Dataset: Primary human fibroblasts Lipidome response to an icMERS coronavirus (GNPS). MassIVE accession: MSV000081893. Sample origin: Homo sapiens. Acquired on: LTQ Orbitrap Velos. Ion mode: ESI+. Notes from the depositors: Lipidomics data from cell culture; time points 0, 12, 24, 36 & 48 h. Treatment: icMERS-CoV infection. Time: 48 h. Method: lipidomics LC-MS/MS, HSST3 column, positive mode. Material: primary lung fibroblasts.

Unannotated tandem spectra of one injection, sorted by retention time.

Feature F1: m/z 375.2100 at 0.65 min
(359.1376 38%)
(357.8947 38%)
(357.0744 100%)
(340.2213 17%)
(330.9869 13%)
(327.3196 6%)
(320.6915 9%)
(317.2770 15%)
(315.3764 13%)
(297.2484 7%)
(287.2804 16%)
(286.1632 8%)
(282.9100 13%)
(267.3213 5%)
(265.0609 24%)
(241.0054 9%)
(237.1814 12%)
(231.0730 7%)
(205.1510 15%)
(191.2210 8%)
(173.1752 5%)
(123.0619 14%)

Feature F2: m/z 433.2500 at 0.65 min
(320.9176 3%)
(212.9464 4%)
(210.9494 26%)
(208.9524 20%)
(98.9840 100%)

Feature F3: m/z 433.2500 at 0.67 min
(416.4172 17%)
(415.1595 31%)
(389.1572 6%)
(388.4453 3%)
(373.1790 6%)
(345.1446 16%)
(324.0007 5%)
(322.9131 65%)
(321.9792 7%)
(320.9338 100%)
(318.9874 10%)
(306.2132 4%)
(293.2659 3%)
(210.9766 6%)
(208.9893 7%)

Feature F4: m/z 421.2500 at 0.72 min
(404.4679 36%)
(403.2863 100%)
(385.4160 18%)
(377.2331 7%)
(376.0215 5%)
(375.2037 5%)
(368.3786 5%)
(361.1877 17%)
(337.2246 5%)
(333.2917 8%)
(332.2555 9%)
(325.3672 6%)
(323.3351 5%)
(307.2617 5%)
(283.1859 5%)
(267.3150 6%)
(209.1783 4%)
(197.1887 8%)
(173.1298 5%)
(141.1220 5%)
(126.9552 4%)
(123.0975 9%)

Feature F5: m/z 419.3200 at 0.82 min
(403.9486 11%)
(402.2548 19%)
(401.3245 100%)
(383.3779 6%)
(378.8209 23%)
(377.3597 7%)
(375.2686 8%)
(373.3050 7%)
(366.2019 13%)
(361.1696 10%)
(359.3830 20%)
(345.3143 7%)
(293.2430 43%)
(286.2283 6%)
(275.2627 48%)
(271.2412 12%)
(235.0759 9%)
(218.9930 8%)
(166.0123 6%)
(149.0273 6%)
(127.0808 58%)
(85.0952 19%)

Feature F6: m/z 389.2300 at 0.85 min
(372.2778 100%)
(371.2969 95%)
(349.0937 6%)
(345.1006 20%)
(344.2364 29%)
(343.3183 13%)
(331.2467 28%)
(327.8310 9%)
(325.3333 10%)
(323.0977 11%)
(297.3336 6%)
(288.2744 7%)
(281.0369 6%)
(279.2979 36%)
(267.2669 7%)
(264.3004 8%)
(255.2231 8%)
(207.1380 11%)
(168.1927 8%)
(127.0603 33%)
(113.0091 6%)
(109.0480 6%)

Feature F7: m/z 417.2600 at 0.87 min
(400.2626 100%)
(399.0267 71%)
(389.4615 11%)
(381.1870 20%)
(376.0559 26%)
(374.0828 8%)
(373.4047 11%)
(359.2543 18%)
(357.2222 20%)
(355.0549 15%)
(354.2273 8%)
(345.1261 11%)
(329.9735 10%)
(329.0825 22%)
(313.1884 7%)
(273.2956 18%)
(267.1616 6%)
(266.2834 9%)
(163.1108 8%)
(137.1188 7%)
(129.1585 11%)
(123.0746 10%)

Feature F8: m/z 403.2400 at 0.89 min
(386.3377 100%)
(385.4062 83%)
(384.7751 27%)
(367.8369 18%)
(359.0583 21%)
(358.2112 12%)
(343.0603 31%)
(326.2329 19%)
(325.3227 7%)
(322.9899 8%)
(313.3133 8%)
(305.2019 12%)
(290.0421 14%)
(287.1308 15%)
(282.1559 12%)
(269.2063 9%)
(255.9763 18%)
(255.1058 22%)
(212.1611 11%)
(211.1877 14%)
(185.0034 9%)
(181.0597 8%)

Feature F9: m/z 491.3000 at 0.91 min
(474.0864 90%)
(473.2779 100%)
(461.5103 21%)
(456.9798 14%)
(447.4667 16%)
(446.8146 14%)
(433.4103 13%)
(432.0607 13%)
(431.0591 25%)
(430.1217 17%)
(428.2269 12%)
(417.3859 12%)
(403.3824 52%)
(387.2616 12%)
(382.1306 17%)
(361.4145 17%)
(359.0976 12%)
(357.3039 20%)
(347.3146 28%)
(303.1941 14%)
(279.1129 16%)
(181.0877 11%)

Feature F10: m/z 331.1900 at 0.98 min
(314.6879 24%)
(312.6906 14%)
(308.1469 5%)
(299.1620 9%)
(289.9948 6%)
(286.1172 10%)
(272.2792 10%)
(271.2099 8%)
(269.0202 16%)
(264.2069 9%)
(259.2658 5%)
(257.3085 24%)
(255.0919 43%)
(253.2250 100%)
(203.1775 20%)
(192.1774 5%)
(189.1538 14%)
(185.1806 6%)
(183.1330 30%)
(176.9590 10%)
(157.1359 6%)
(129.1471 6%)

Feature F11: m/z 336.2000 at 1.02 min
(319.0800 54%)
(318.2913 100%)
(309.1599 10%)
(300.2519 14%)
(295.0768 11%)
(291.7113 31%)
(290.3377 7%)
(283.2472 7%)
(277.2631 18%)
(275.1542 12%)
(259.2815 10%)
(251.2321 16%)
(244.2006 8%)
(235.8790 8%)
(233.9695 6%)
(206.2446 15%)
(191.1161 7%)
(163.1786 8%)
(117.0230 6%)
(115.1306 19%)
(101.0079 6%)
(85.1150 8%)

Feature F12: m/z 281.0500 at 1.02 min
(281.0503 100%)
(271.9300 1%)
(265.0177 3%)
(263.2312 2%)
(263.1607 3%)
(263.1260 3%)
(245.1508 2%)
(235.1688 2%)
(235.1306 2%)
(215.0872 1%)
(193.1212 2%)
(192.1432 2%)
(137.0954 2%)
(123.1166 2%)
(123.0804 3%)
(121.1011 3%)
(109.1013 2%)
(109.0648 2%)
(106.8887 2%)
(106.0224 1%)
(105.1150 1%)
(99.1000 1%)

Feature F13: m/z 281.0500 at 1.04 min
(264.1473 6%)
(263.1760 100%)
(262.2801 4%)
(245.3008 18%)
(237.1332 11%)
(235.2188 27%)
(227.1811 5%)
(223.1826 10%)
(221.0502 22%)
(218.9041 4%)
(217.2771 3%)
(209.9284 5%)
(207.2089 4%)
(197.0605 5%)
(179.1532 4%)
(169.1658 4%)
(149.1705 5%)
(141.1500 4%)
(137.1217 3%)
(123.1033 4%)
(109.1128 6%)

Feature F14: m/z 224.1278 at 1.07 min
(208.1234 8%)
(206.1741 100%)
(196.1870 21%)
(192.1884 10%)
(188.2162 4%)
(183.1027 6%)
(182.0967 15%)
(180.9887 6%)
(165.1861 19%)
(148.0925 6%)
(58.0666 7%)

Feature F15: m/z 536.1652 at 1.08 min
(503.1056 3%)
(415.0354 45%)
(359.0277 16%)
(344.9754 22%)
(341.0169 9%)
(326.9643 4%)
(299.0610 100%)
(281.0505 61%)
(239.0942 7%)
(225.0422 3%)
(223.0629 11%)
(221.0836 11%)
(167.0550 16%)
(149.0444 52%)

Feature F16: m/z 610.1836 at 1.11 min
(418.9942 8%)
(415.0356 11%)
(400.9838 11%)
(355.0689 100%)
(344.9754 5%)
(299.0610 21%)
(285.0090 27%)
(281.0504 13%)
(266.9987 3%)
(239.0941 16%)
(221.0836 26%)
(167.0550 5%)
(149.0445 17%)

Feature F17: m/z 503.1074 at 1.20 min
(494.5925 5%)
(486.3245 6%)
(485.3048 20%)
(472.2104 5%)
(468.2662 7%)
(467.2595 7%)
(462.1539 6%)
(458.2927 10%)
(445.2736 10%)
(442.9702 12%)
(442.0578 8%)
(439.2750 6%)
(429.2155 6%)
(415.0829 60%)
(409.3968 6%)
(371.2740 11%)
(363.2090 8%)
(357.1470 6%)
(341.1555 10%)
(299.2256 10%)
(280.9977 100%)
(221.1810 8%)

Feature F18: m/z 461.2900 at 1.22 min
(444.4157 41%)
(443.4704 100%)
(442.7404 49%)
(420.0887 13%)
(417.1450 20%)
(416.4163 23%)
(415.3691 17%)
(405.3105 20%)
(402.7239 20%)
(401.4216 38%)
(400.4753 42%)
(398.2651 17%)
(397.2352 14%)
(388.3432 13%)
(355.9364 17%)
(339.1553 15%)
(331.2692 30%)
(278.9796 13%)
(227.1927 13%)
(207.1943 21%)
(197.1494 30%)
(194.1224 19%)

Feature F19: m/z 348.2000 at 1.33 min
(331.8438 13%)
(331.1944 100%)
(330.2075 69%)
(313.0483 35%)
(304.1833 10%)
(303.1339 6%)
(295.2498 11%)
(290.1780 4%)
(288.1538 4%)
(285.2108 13%)
(271.2609 4%)
(259.1847 4%)
(255.1495 6%)
(253.2078 6%)
(243.0141 9%)
(225.1924 6%)
(218.9952 4%)
(203.1151 5%)
(190.1575 4%)
(187.0164 9%)
(169.1311 7%)
(139.0725 12%)

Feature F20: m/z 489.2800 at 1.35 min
(472.2517 42%)
(471.1651 100%)
(464.3752 8%)
(461.3463 7%)
(460.1981 7%)
(454.3073 22%)
(453.2155 22%)
(431.3062 9%)
(429.2631 25%)
(428.1488 10%)
(427.1725 13%)
(426.2838 20%)
(410.0892 9%)
(402.0432 6%)
(401.0854 46%)
(381.0296 6%)
(359.4031 16%)
(328.9246 10%)
(328.1886 15%)
(327.3783 14%)
(269.0409 7%)
(255.1562 10%)

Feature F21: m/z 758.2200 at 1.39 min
(503.1051 15%)
(474.9993 6%)
(429.0877 35%)
(415.0353 60%)
(359.0276 61%)
(355.0690 55%)
(344.9734 7%)
(341.0168 32%)
(299.0610 100%)
(295.1028 6%)
(285.0087 6%)
(281.0505 55%)
(239.0941 25%)
(225.0423 25%)
(223.0628 4%)
(221.0835 30%)
(167.0549 13%)
(149.0445 42%)
(147.0653 3%)

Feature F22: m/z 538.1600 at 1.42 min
(417.0331 71%)
(416.0348 12%)
(415.0341 9%)
(361.0247 23%)
(359.0255 10%)
(346.9727 27%)
(345.9750 9%)
(344.9742 13%)
(343.0144 10%)
(301.0579 100%)
(300.0608 37%)
(299.0607 84%)
(283.0473 54%)
(282.0506 24%)
(281.0502 46%)
(239.0941 8%)
(223.0640 12%)
(221.0839 10%)
(167.0547 25%)
(151.0412 22%)
(150.0431 9%)
(149.0443 83%)

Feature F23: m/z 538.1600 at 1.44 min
(521.2051 100%)
(520.3553 6%)
(505.1500 31%)
(283.0003 11%)
(282.0626 3%)
(281.1565 8%)

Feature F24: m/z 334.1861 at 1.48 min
(317.3132 89%)
(316.3535 100%)
(306.0256 11%)
(299.1849 20%)
(289.2031 16%)
(278.3055 12%)
(274.3407 16%)
(257.3021 15%)
(222.2702 14%)
(204.1960 19%)
(171.1283 19%)
(169.1543 39%)
(149.1334 54%)
(141.1242 10%)
(139.1792 10%)
(136.8565 14%)
(125.0294 11%)
(123.1297 16%)
(115.1429 10%)
(113.0931 12%)
(111.0966 20%)
(109.1158 13%)

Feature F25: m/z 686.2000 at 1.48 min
(402.9824 18%)
(361.0251 100%)
(360.0276 59%)
(359.0277 84%)
(357.0669 31%)
(355.0694 28%)
(343.0147 46%)
(342.0172 23%)
(341.0160 49%)
(299.0615 21%)
(287.0056 20%)
(286.0087 15%)
(285.0087 47%)
(239.0938 31%)
(227.0378 24%)
(226.0415 14%)
(225.0421 63%)
(223.0774 14%)
(221.0835 46%)
(167.0547 21%)
(151.0408 21%)
(149.0441 87%)

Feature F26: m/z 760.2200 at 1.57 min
(431.0847 24%)
(417.0345 40%)
(416.0354 22%)
(415.0340 33%)
(361.0248 32%)
(360.0265 17%)
(359.0271 39%)
(357.0658 28%)
(356.0686 24%)
(355.0684 32%)
(343.0149 15%)
(341.0154 20%)
(301.0579 43%)
(300.0610 32%)
(299.0606 100%)
(283.0475 23%)
(282.0504 19%)
(281.0498 51%)
(239.0938 26%)
(225.0425 20%)
(221.0830 37%)
(149.0443 73%)

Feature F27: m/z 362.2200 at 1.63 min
(354.4289 6%)
(345.2536 100%)
(344.3546 46%)
(343.2355 6%)
(340.7129 4%)
(333.2555 4%)
(327.2859 14%)
(318.1037 6%)
(309.0082 7%)
(306.0988 4%)
(303.1295 7%)
(299.1230 13%)
(259.1592 6%)
(232.1238 5%)
(227.1119 4%)
(202.0225 4%)
(179.1862 5%)
(177.1102 6%)
(157.1412 4%)
(153.1379 4%)
(123.1057 12%)
(111.1344 4%)

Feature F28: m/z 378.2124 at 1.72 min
(362.2117 7%)
(361.2543 68%)
(360.2398 100%)
(343.2807 31%)
(342.1796 16%)
(336.9220 18%)
(333.3298 8%)
(320.3054 8%)
(318.3086 23%)
(291.1945 8%)
(290.2547 10%)
(264.2562 14%)
(225.0950 8%)
(187.9801 11%)
(167.1846 8%)
(157.1246 7%)
(142.1735 8%)
(141.1448 10%)
(123.1118 16%)
(115.1208 18%)
(99.1139 28%)
(97.0914 9%)

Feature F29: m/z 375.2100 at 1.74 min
(365.6753 6%)
(359.2341 17%)
(358.2097 46%)
(357.2737 100%)
(351.1037 4%)
(340.2765 5%)
(339.2244 9%)
(334.1601 9%)
(333.0184 4%)
(331.9949 7%)
(331.1680 17%)
(315.0895 16%)
(313.2950 4%)
(287.1092 4%)
(259.1914 4%)
(256.2593 8%)
(255.3206 7%)
(212.8764 6%)
(209.1986 7%)
(191.1323 4%)
(180.9149 7%)
(163.1929 4%)

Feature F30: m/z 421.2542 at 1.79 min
(404.4421 20%)
(403.3536 100%)
(393.4341 4%)
(390.0864 5%)
(386.3322 5%)
(384.9837 8%)
(380.2707 4%)
(376.7685 14%)
(361.2881 10%)
(359.2101 13%)
(347.1425 5%)
(345.2014 7%)
(340.9778 5%)
(333.3080 13%)
(317.1609 6%)
(277.1534 7%)
(271.1800 6%)
(251.1728 8%)
(173.0818 9%)
(155.1496 5%)
(127.1091 4%)
(125.0037 5%)

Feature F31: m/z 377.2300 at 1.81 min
(368.8051 9%)
(360.8680 7%)
(360.1671 36%)
(359.2321 100%)
(341.2978 14%)
(333.0450 21%)
(332.1180 9%)
(331.3072 19%)
(319.2010 9%)
(316.3727 8%)
(305.3133 7%)
(289.2035 12%)
(279.2248 17%)
(265.0717 24%)
(256.2665 10%)
(247.2388 8%)
(241.2103 8%)
(215.0724 15%)
(206.1834 6%)
(156.1953 11%)
(113.1353 8%)
(99.1362 8%)

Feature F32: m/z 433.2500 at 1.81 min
(320.9185 5%)
(210.9493 27%)
(208.9524 22%)
(98.9839 100%)

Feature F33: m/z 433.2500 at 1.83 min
(416.2282 9%)
(415.2013 24%)
(392.7499 4%)
(389.0461 4%)
(373.1953 4%)
(345.0368 10%)
(322.9308 55%)
(321.9933 14%)
(320.9791 100%)
(318.9534 6%)
(289.1087 3%)
(213.0681 3%)
(211.0539 6%)
(209.0651 7%)

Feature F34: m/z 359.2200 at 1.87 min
(342.2062 53%)
(341.1321 100%)
(339.1238 7%)
(331.3522 14%)
(324.3220 19%)
(323.1024 7%)
(319.1035 5%)
(317.6757 59%)
(315.2505 25%)
(313.1817 12%)
(311.8665 5%)
(300.9404 11%)
(299.1211 11%)
(287.1989 5%)
(255.2378 5%)
(215.1128 6%)
(195.9763 7%)
(185.0880 7%)
(181.1431 10%)
(163.1604 10%)
(137.0723 8%)
(123.1239 18%)

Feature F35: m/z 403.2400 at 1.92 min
(394.0459 9%)
(387.0965 10%)
(386.2088 100%)
(379.0981 8%)
(369.1851 11%)
(367.4417 18%)
(361.8799 9%)
(360.0976 9%)
(359.1987 22%)
(358.3910 41%)
(346.1506 18%)
(343.1513 14%)
(340.9763 11%)
(329.2324 33%)
(315.1649 12%)
(299.2929 10%)
(287.2639 12%)
(274.2353 8%)
(255.2085 21%)
(254.2656 8%)
(195.2480 9%)
(182.1065 9%)

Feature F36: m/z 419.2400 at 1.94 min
(412.8708 5%)
(402.2920 26%)
(401.2468 100%)
(400.4045 9%)
(384.0038 4%)
(383.2935 5%)
(378.8665 11%)
(374.6965 24%)
(373.3397 4%)
(363.2066 14%)
(360.0838 4%)
(359.0454 16%)
(357.1790 5%)
(356.0368 6%)
(305.1892 5%)
(293.2375 36%)
(287.1943 5%)
(275.1996 56%)
(223.1913 4%)
(167.1180 12%)
(148.9586 7%)
(127.1619 31%)

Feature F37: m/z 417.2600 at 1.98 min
(400.1294 41%)
(399.1999 100%)
(382.3050 16%)
(376.7740 13%)
(373.7574 15%)
(372.7827 19%)
(371.2522 8%)
(359.0095 15%)
(357.2344 26%)
(354.2828 8%)
(353.4360 12%)
(342.9829 16%)
(340.8629 8%)
(329.2965 11%)
(319.2006 7%)
(318.2573 7%)
(313.2915 14%)
(287.3205 9%)
(285.2785 12%)
(189.1821 10%)
(109.1068 10%)
(99.0012 9%)

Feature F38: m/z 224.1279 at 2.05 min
(222.1247 10%)
(208.1138 37%)
(207.1490 12%)
(206.2159 100%)
(196.1086 13%)
(192.0450 5%)
(182.1891 8%)
(180.0021 6%)
(179.0939 13%)
(178.1645 39%)
(166.0070 15%)
(165.1079 8%)
(155.1603 11%)
(147.1492 5%)
(140.0717 10%)
(130.0718 4%)
(117.1165 6%)
(107.0190 5%)
(96.0886 13%)

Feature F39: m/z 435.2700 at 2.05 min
(322.9144 5%)
(284.0165 3%)
(267.0630 3%)
(212.9458 9%)
(210.9495 33%)
(208.9521 11%)
(198.2229 3%)
(156.9306 4%)
(106.8892 3%)
(98.9838 100%)

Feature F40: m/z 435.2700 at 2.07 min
(418.3057 12%)
(417.2767 79%)
(399.1398 6%)
(390.3571 6%)
(378.1620 5%)
(377.2879 7%)
(375.2155 13%)
(373.2604 3%)
(348.7119 4%)
(347.2105 10%)
(324.9734 17%)
(323.9745 8%)
(322.9968 100%)
(321.8375 5%)
(321.0156 10%)
(303.3050 3%)
(291.3616 4%)
(287.1546 3%)
(211.1069 12%)
(209.0476 6%)
(185.8114 3%)
(137.1796 4%)

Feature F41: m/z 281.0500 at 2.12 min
(263.8953 10%)
(263.1818 100%)
(245.2497 14%)
(240.0982 4%)
(239.1700 7%)
(237.0645 11%)
(236.2321 4%)
(235.2335 17%)
(227.2382 5%)
(223.1327 5%)
(221.1793 11%)
(205.1291 4%)
(169.1212 4%)
(153.1520 3%)
(123.1652 4%)
(109.1175 5%)
(99.1195 4%)

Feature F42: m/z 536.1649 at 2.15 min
(415.0356 47%)
(359.0278 17%)
(344.9755 21%)
(341.0170 9%)
(326.9648 5%)
(299.0612 100%)
(281.0506 60%)
(239.0942 7%)
(225.0423 4%)
(223.0629 10%)
(221.0836 10%)
(167.0550 16%)
(149.0445 50%)

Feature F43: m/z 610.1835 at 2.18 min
(418.9940 8%)
(415.0353 10%)
(400.9837 10%)
(355.0688 100%)
(344.9753 5%)
(299.0610 22%)
(285.0089 27%)
(281.0504 12%)
(266.9980 4%)
(239.0941 15%)
(221.0835 25%)
(167.0550 5%)
(149.0444 16%)

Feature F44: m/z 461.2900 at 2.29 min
(445.2220 9%)
(444.2414 57%)
(443.3682 100%)
(434.8986 9%)
(433.0201 10%)
(426.2632 26%)
(425.4402 11%)
(420.9297 17%)
(417.2899 16%)
(415.5070 9%)
(403.2533 34%)
(401.3642 19%)
(398.1309 11%)
(387.3163 27%)
(363.2322 11%)
(329.2469 38%)
(315.2358 10%)
(314.2698 14%)
(275.2302 9%)
(239.0724 9%)
(237.2710 9%)
(169.1444 9%)

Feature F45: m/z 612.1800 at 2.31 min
(420.9925 10%)
(417.0339 11%)
(402.9819 13%)
(357.0668 100%)
(356.0700 42%)
(355.0689 67%)
(301.0583 16%)
(300.0603 8%)
(299.0611 16%)
(287.0062 20%)
(286.0094 9%)
(285.0090 24%)
(283.0476 8%)
(281.0500 10%)
(241.0905 9%)
(239.0940 17%)
(223.0798 10%)
(222.0839 8%)
(221.0838 29%)
(167.0553 7%)
(151.0413 5%)
(149.0445 25%)

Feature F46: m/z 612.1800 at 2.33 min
(595.3904 6%)
(594.6887 5%)
(579.2617 10%)
(373.1568 6%)
(357.0787 100%)
(356.0864 39%)
(355.0757 56%)
(283.0778 4%)
(281.1672 3%)
(221.1255 3%)

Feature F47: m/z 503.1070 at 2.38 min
(486.0419 25%)
(485.0622 36%)
(468.2626 9%)
(459.2093 9%)
(450.2920 11%)
(444.0835 6%)
(443.2334 30%)
(442.4419 9%)
(427.3479 17%)
(426.1848 9%)
(425.3236 8%)
(415.1208 49%)
(393.1435 10%)
(341.1133 12%)
(329.2950 6%)
(299.1131 6%)
(281.0573 100%)
(223.2317 7%)
(221.1021 26%)
(209.2309 12%)
(147.0386 9%)
(133.1768 6%)

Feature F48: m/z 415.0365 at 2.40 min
(400.1237 10%)
(398.0735 32%)
(397.2146 100%)
(396.0620 18%)
(378.3226 8%)
(374.8746 7%)
(374.1702 10%)
(369.2479 29%)
(361.3879 11%)
(357.0832 16%)
(356.2495 9%)
(355.1543 15%)
(351.2257 9%)
(343.0495 16%)
(341.2484 21%)
(327.1324 22%)
(267.2264 10%)
(256.3090 12%)
(253.2845 9%)
(224.1012 8%)
(175.1002 7%)
(127.1644 11%)

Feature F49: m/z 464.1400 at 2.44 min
(447.3237 100%)
(445.7432 3%)
(429.3789 11%)
(428.4944 4%)
(392.0291 3%)

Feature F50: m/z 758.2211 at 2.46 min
(503.1091 4%)
(475.0037 4%)
(429.0870 21%)
(415.0349 51%)
(400.9823 4%)
(359.0273 74%)
(355.0681 45%)
(344.9753 16%)
(341.0165 39%)
(326.9665 4%)
(299.0608 100%)
(295.1015 4%)
(285.0089 14%)
(281.0502 57%)
(239.0938 22%)
(225.0417 33%)
(223.0625 3%)
(221.0834 38%)
(167.0547 19%)
(149.0443 68%)
(147.0653 4%)

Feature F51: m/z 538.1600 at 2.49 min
(417.0337 79%)
(416.0349 12%)
(415.0351 11%)
(361.0249 24%)
(360.0278 8%)
(359.0275 8%)
(346.9733 26%)
(345.9751 9%)
(344.9747 11%)
(343.0140 11%)
(301.0580 100%)
(300.0616 39%)
(299.0610 92%)
(283.0478 54%)
(282.0508 26%)
(281.0507 48%)
(223.0646 14%)
(221.0831 12%)
(167.0550 21%)
(151.0411 19%)
(150.0432 9%)
(149.0445 76%)

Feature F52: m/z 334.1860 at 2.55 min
(317.2529 84%)
(316.2136 100%)
(306.2540 16%)
(299.2337 20%)
(291.2266 11%)
(289.3187 10%)
(274.3088 17%)
(262.0028 8%)
(261.1039 11%)
(257.2099 22%)
(243.2394 9%)
(207.0618 7%)
(171.0921 31%)
(169.1530 7%)
(167.1476 13%)
(157.1327 13%)
(149.1224 16%)
(141.0888 9%)
(113.1327 16%)
(111.1251 12%)
(109.0881 22%)
(97.0969 18%)

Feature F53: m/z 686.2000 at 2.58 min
(431.0847 31%)
(430.0884 13%)
(429.0867 19%)
(361.0245 100%)
(360.0273 48%)
(359.0274 82%)
(357.0669 48%)
(356.0694 29%)
(355.0682 47%)
(343.0141 43%)
(342.0165 24%)
(341.0167 43%)
(299.0601 19%)
(287.0045 12%)
(285.0083 21%)
(281.0503 13%)
(239.0939 28%)
(225.0421 35%)
(223.0753 12%)
(222.0843 12%)
(221.0835 39%)
(149.0443 42%)

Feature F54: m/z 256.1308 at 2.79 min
(256.1307 22%)
(174.1486 100%)
(156.1381 12%)

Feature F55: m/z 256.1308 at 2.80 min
(238.1676 12%)
(196.1586 10%)
(195.1279 8%)
(174.1516 100%)

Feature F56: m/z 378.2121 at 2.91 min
(369.8400 26%)
(369.1972 80%)
(361.2665 37%)
(360.2850 100%)
(359.2845 18%)
(343.2477 12%)
(342.3188 7%)
(332.3492 10%)
(318.3205 8%)
(315.2564 11%)
(301.3424 6%)
(248.2058 17%)
(157.1390 8%)
(154.9466 7%)
(141.1090 13%)
(123.0658 12%)
(115.0769 15%)
(113.0313 15%)
(111.0662 11%)
(101.0578 6%)
(99.0761 17%)
(97.1243 12%)

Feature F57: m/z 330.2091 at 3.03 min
(313.1999 78%)
(312.2163 44%)
(298.1585 5%)
(295.1705 9%)
(285.1858 11%)
(284.2627 5%)
(270.2488 100%)
(267.2374 7%)
(263.2292 5%)
(253.1353 5%)
(227.2183 3%)
(169.1211 3%)
(148.1155 4%)

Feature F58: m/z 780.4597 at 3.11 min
(287.1484 4%)
(243.1207 3%)
(199.0957 6%)
(184.0730 10%)
(181.0832 4%)
(177.1115 20%)
(175.0961 7%)
(173.0804 9%)
(155.0699 23%)
(137.0593 5%)
(133.0856 100%)
(131.0700 12%)
(129.0543 7%)
(125.0594 10%)
(123.0410 4%)
(117.0909 4%)
(113.0594 6%)
(111.0438 18%)
(99.0439 25%)

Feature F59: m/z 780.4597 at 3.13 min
(764.2180 3%)
(763.5250 100%)
(762.7045 8%)
(699.2324 6%)
(698.1984 5%)

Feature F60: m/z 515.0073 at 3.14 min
(268.9981 58%)
(186.9951 100%)
(104.9923 37%)

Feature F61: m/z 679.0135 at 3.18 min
(268.9980 100%)
(186.9949 46%)
(104.9921 11%)

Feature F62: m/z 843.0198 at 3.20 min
(761.0405 39%)
(679.0613 100%)
(597.0909 5%)
(515.0333 22%)

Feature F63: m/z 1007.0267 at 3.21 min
(925.0708 30%)
(843.1897 100%)
(842.5525 14%)
(761.0884 7%)
(679.1173 10%)
